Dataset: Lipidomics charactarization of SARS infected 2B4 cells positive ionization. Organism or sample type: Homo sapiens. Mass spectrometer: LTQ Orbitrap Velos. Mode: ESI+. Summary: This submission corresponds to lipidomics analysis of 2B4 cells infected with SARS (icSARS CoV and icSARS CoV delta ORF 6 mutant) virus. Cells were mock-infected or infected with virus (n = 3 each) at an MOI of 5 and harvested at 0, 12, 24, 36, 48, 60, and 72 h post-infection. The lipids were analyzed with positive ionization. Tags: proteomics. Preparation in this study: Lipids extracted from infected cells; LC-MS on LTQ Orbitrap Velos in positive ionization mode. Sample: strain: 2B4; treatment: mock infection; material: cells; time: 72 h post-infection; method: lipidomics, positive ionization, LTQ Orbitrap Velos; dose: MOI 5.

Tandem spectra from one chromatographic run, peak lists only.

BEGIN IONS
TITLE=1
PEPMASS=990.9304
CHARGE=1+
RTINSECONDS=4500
577.5730 66
579.5920 8
605.5974 81
607.6660 4
661.7558 5
663.6841 24
689.6837 87
691.7008 100
717.7181 69
973.9336 15
END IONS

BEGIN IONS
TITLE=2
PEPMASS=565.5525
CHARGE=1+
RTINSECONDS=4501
155.0920 26
169.1277 23
197.1862 14
239.1938 20
253.2196 52
291.2594 23
297.3136 34
309.2819 100
547.6284 17
548.4808 14
END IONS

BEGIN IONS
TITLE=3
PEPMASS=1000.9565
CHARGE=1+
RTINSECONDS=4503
645.6183 21
649.7175 22
650.8995 25
661.5934 22
670.1231 18
673.6676 28
701.9476 49
744.7567 17
982.6418 56
983.9861 100
END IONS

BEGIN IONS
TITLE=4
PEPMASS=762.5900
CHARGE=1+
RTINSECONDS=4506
184.0102 100
185.0335 23
186.0391 10
378.3223 5
524.4656 2
577.5068 14
621.6368 4
END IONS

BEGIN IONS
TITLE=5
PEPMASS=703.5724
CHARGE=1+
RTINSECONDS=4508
184.0131 100
339.3056 2
340.3124 4
364.3099 11
365.3029 11
393.4049 2
685.5954 19
686.5701 2
END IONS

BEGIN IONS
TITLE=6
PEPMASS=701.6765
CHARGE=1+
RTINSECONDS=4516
247.2301 9
261.2659 8
289.3121 11
345.3634 11
373.4574 51
391.3809 86
401.4137 66
419.4453 100
683.7593 15
684.6172 7
END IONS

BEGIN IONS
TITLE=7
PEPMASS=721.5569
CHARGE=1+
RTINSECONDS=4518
184.0117 100
185.0682 13
580.5544 8
595.4008 15
597.6371 7
606.4723 17
661.5220 10
703.6568 6
704.5475 14
END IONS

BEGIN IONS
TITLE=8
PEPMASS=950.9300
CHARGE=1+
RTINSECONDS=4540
302.9969 12
551.6152 68
565.6371 35
605.4834 26
647.7411 13
649.5991 13
663.7141 15
677.7152 100
695.7466 13
933.7705 19
END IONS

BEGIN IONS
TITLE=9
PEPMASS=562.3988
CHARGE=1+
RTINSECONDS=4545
279.2036 18
306.2842 16
475.4786 17
502.3262 16
517.6043 15
526.5112 21
541.1796 25
544.6279 100
545.5502 37
553.3431 26
END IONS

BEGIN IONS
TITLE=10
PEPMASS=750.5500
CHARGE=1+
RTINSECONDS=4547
359.3615 11
361.3888 19
364.2708 100
387.2782 48
390.2885 60
392.3458 28
609.6040 18
626.7397 6
707.5682 7
732.6316 35
END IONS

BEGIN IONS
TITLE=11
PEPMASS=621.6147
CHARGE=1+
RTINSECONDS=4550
155.1712 35
183.1706 31
197.1872 34
211.1813 35
239.1562 57
297.3185 43
309.2489 42
347.3718 67
365.4273 100
603.5583 40
END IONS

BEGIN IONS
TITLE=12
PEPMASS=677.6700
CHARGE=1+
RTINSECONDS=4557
374.4082 62
375.3753 47
391.4491 43
393.4154 100
394.4250 39
421.4969 30
617.5806 85
621.4795 78
659.5757 53
660.5197 73
END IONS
